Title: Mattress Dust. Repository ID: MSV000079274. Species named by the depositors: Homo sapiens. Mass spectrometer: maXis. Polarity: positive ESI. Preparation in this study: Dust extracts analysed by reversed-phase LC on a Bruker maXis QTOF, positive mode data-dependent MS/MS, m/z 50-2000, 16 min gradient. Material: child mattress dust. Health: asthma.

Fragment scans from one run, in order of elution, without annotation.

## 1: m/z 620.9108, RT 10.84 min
#mass  Intensity
620.9116  100
393.2159  5
377.2182  5
333.1901  5
177.1124  7
166.0891  4
144.0769  7
133.0874  9

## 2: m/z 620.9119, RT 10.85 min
#mass  Intensity
620.9108  100
377.2124  9
210.1167  8
177.1114  13
133.0838  13

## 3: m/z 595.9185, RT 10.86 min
#mass  Intensity
569.3145  34
421.2408  38
377.2102  58
253.2846  41
221.1382  60
210.1152  39
188.1019  54
177.1094  100
144.0745  48
133.0846  78

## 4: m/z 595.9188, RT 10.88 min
#mass  Intensity
569.3081  26
513.3976  19
457.3009  19
421.2496  25
419.2144  18
377.2156  17
333.1871  32
232.1267  25
221.1372  19
188.1007  30
177.1128  86
166.0908  22
155.0995  19
144.0759  100
134.0928  17
133.0861  60
102.0689  18

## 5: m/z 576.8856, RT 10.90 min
#mass  Intensity
576.8810  100
570.3096  7
421.2375  10
377.2193  8
177.1108  10
166.0885  8
144.0787  15

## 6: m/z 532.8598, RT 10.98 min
#mass  Intensity
532.8610  100
525.2763  13
377.2199  11
342.1775  13
341.1748  33
339.1975  20
277.1458  20
222.0854  14
221.0811  35
203.0707  28
177.1099  23
144.0753  11

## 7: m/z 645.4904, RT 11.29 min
#mass  Intensity
645.4903  100
645.1249  1

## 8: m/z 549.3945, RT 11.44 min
#mass  Intensity
481.3314  7
425.2633  8
413.2679  9
358.2095  22
357.2063  100
342.2137  10
341.2126  20
339.1987  9
303.1531  7
291.1601  33
289.1429  14
285.1489  30
279.1246  8
277.1456  8
273.1495  8
237.1110  9
236.1009  13
235.0971  99
219.1016  14
217.0858  35
209.0818  7
123.1179  9

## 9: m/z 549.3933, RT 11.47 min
#mass  Intensity
425.2657  8
413.2654  8
359.2125  6
358.2104  21
357.2060  82
342.2094  6
341.2102  15
339.1923  6
329.2112  6
291.1576  27
289.1454  24
286.1552  14
285.1490  22
275.1262  6
236.1007  10
235.0967  100
219.1028  19
218.0923  8
217.0863  32
209.0827  5
207.1030  6
135.1145  5

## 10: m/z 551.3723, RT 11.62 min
#mass  Intensity
484.3168  11
483.3079  14
428.2455  7
427.2474  35
425.2739  8
358.2058  8
291.1239  8
279.1217  26
277.1085  15
261.1129  19
259.0954  10
235.0948  16
225.0757  56
223.0995  10
222.0840  23
221.0810  100
219.0993  7
207.0630  34
204.1845  7
203.1794  16
147.1213  6
135.1164  9

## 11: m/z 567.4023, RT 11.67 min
#mass  Intensity
427.2804  5
425.2672  6
357.1992  6
345.2076  6
296.1582  6
295.1518  42
294.1412  9
293.1391  58
275.1267  15
265.1504  7
240.0951  11
239.0918  100
237.0751  5
223.0960  30
222.0807  6
221.0809  34
179.0353  9
167.0326  19

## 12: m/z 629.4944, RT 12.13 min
#mass  Intensity
629.4934  100

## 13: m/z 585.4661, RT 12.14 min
#mass  Intensity
585.4691  100
583.4544  10

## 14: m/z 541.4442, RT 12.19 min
#mass  Intensity
541.4446  100
539.4227  11
